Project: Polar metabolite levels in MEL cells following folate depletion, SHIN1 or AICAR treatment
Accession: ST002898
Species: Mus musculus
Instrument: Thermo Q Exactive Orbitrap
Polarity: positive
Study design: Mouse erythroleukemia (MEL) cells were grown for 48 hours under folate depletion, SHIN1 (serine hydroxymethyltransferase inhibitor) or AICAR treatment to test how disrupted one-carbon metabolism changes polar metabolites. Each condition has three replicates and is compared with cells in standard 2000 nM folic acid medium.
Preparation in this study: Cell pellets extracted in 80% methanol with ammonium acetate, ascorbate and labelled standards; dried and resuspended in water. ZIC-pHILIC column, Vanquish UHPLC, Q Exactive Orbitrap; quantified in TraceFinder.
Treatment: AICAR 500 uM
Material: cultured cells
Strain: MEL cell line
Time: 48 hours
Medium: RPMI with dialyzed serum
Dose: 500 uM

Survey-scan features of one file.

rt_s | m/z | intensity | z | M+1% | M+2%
659 | 707.982 | 3.1e5 | - | - | -
659 | 194.118 | 3.0e5 | - | - | -
659 | 746.099 | 3.0e5 | - | - | -
659 | 182.045 | 3.0e5 | - | - | -
659 | 306.083 | 2.9e5 | - | - | -
659 | 447.020 | 2.6e5 | - | - | -
661 | 246.985 | 1.0e6 | - | - | -
661 | 276.071 | 8.1e5 | - | - | -
661 | 346.125 | 5.6e5 | 1 | 22 | -
661 | 324.093 | 5.4e5 | 1 | 15 | -
661 | 337.088 | 4.6e5 | 1 | 6 | -
661 | 395.130 | 4.0e5 | - | - | -
661 | 155.011 | 3.3e5 | - | - | -
661 | 705.940 | 3.1e5 | - | - | -
661 | 301.067 | 2.9e5 | - | - | -
662 | 287.087 | 5.2e5 | 1 | 18 | -
664 | 627.950 | 9.6e5 | 1 | 28 | 15
664 | 439.021 | 8.4e5 | 1 | 34 | 10
664 | 165.051 | 4.6e5 | - | - | -
664 | 226.067 | 2.9e5 | - | - | -
665 | 454.998 | 9.1e5 | 1 | 15 | -
665 | 288.071 | 8.1e5 | - | - | -
665 | 367.036 | 4.3e5 | 1 | 25 | 6
666 | 428.037 | 1.3e6 | 1 | 13 | -
666 | 200.041 | 8.2e5 | - | - | -
666 | 753.972 | 8.1e5 | 1 | 21 | -
666 | 186.016 | 6.4e5 | - | - | -
666 | 191.019 | 5.9e5 | - | - | -
666 | 81.999 | 5.7e5 | - | - | -
666 | 216.018 | 5.7e5 | - | - | -
666 | 508.035 | 5.2e5 | - | - | -
666 | 759.977 | 5.1e5 | 1 | 36 | -
666 | 278.087 | 5.0e5 | - | - | -
666 | 81.997 | 3.4e5 | - | - | -
666 | 241.067 | 2.8e5 | - | - | -
666 | 184.082 | 2.7e5 | - | - | -
667 | 525.031 | 4.3e5 | 1 | 19 | -
667 | 419.037 | 3.1e5 | - | - | -
668 | 393.078 | 1.8e6 | 1 | 13 | 4
668 | 123.041 | 1.1e6 | 1 | 12 | 17
668 | 783.472 | 6.2e5 | 2 | 82 | -
668 | 295.051 | 5.1e5 | 1 | 15 | -
668 | 545.950 | 4.4e5 | - | - | -
668 | 618.074 | 4.1e5 | - | - | -
668 | 551.955 | 4.1e5 | - | - | -
668 | 560.925 | 3.5e5 | - | - | -
668 | 383.014 | 3.3e5 | - | - | -
668 | 772.486 | 3.1e5 | - | - | -
668 | 97.991 | 3.0e5 | - | - | -
668 | 586.977 | 2.6e5 | - | - | -
668 | 617.823 | 2.6e5 | - | - | -
668 | 217.046 | 2.6e5 | - | - | -
668 | 139.018 | 2.5e5 | - | - | -
669 | 547.000 | 1.6e6 | 1 | 30 | 19
669 | 422.036 | 1.0e6 | 1 | 11 | 2
670 | 405.010 | 2.0e6 | 1 | 11 | 4
670 | 584.089 | 1.5e6 | 1 | 14 | -
670 | 348.070 | 1.0e6 | 1 | 10 | 7
670 | 706.999 | 1.0e6 | - | - | -
670 | 567.970 | 5.4e5 | - | - | -
670 | 137.059 | 5.2e5 | - | - | -
670 | 210.061 | 4.4e5 | - | - | -
670 | 304.078 | 4.0e5 | - | - | -
670 | 322.077 | 3.5e5 | - | - | -
670 | 358.040 | 2.8e5 | - | - | -
670 | 226.044 | 2.7e5 | - | - | -
670 | 226.068 | 2.6e5 | - | - | -
670 | 376.051 | 2.6e5 | - | - | -
671 | 481.124 | 1.8e6 | 1 | 18 | -
673 | 247.094 | 2.3e6 | 1 | 11 | -
673 | 340.088 | 1.7e6 | 1 | 10 | -
673 | 191.067 | 1.6e6 | - | - | -
673 | 351.067 | 7.6e5 | 1 | 11 | -
673 | 319.113 | 4.2e5 | 1 | 19 | -
673 | 708.513 | 4.1e5 | - | - | -
673 | 291.083 | 4.0e5 | - | - | -
673 | 708.655 | 3.5e5 | - | - | -
673 | 114.055 | 2.6e5 | - | - | -
673 | 447.119 | 2.6e5 | - | - | -
674 | 333.093 | 1.8e6 | 1 | 14 | -
675 | 291.130 | 2.4e6 | 1 | 13 | -
675 | 442.064 | 9.6e5 | - | - | -
675 | 116.034 | 9.5e5 | - | - | -
675 | 257.077 | 7.5e5 | 1 | 11 | -
675 | 207.061 | 5.6e5 | - | - | -
675 | 232.082 | 2.6e5 | - | - | -
677 | 372.545 | 1.6e6 | - | - | -
677 | 88.039 | 1.3e6 | - | - | -
677 | 527.130 | 1.0e6 | 1 | 17 | -
677 | 509.119 | 8.4e5 | 1 | 22 | -
677 | 706.016 | 5.6e5 | - | - | -
677 | 131.045 | 4.4e5 | - | - | -
677 | 364.065 | 3.9e5 | - | - | -
677 | 178.048 | 2.8e5 | - | - | -
677 | 172.061 | 2.7e5 | - | - | -
678 | 353.094 | 9.6e5 | - | - | -
679 | 744.083 | 2.2e6 | 1 | 31 | -
679 | 619.822 | 5.6e5 | - | - | -
679 | 303.047 | 5.5e5 | - | - | -
679 | 619.948 | 5.0e5 | - | - | -
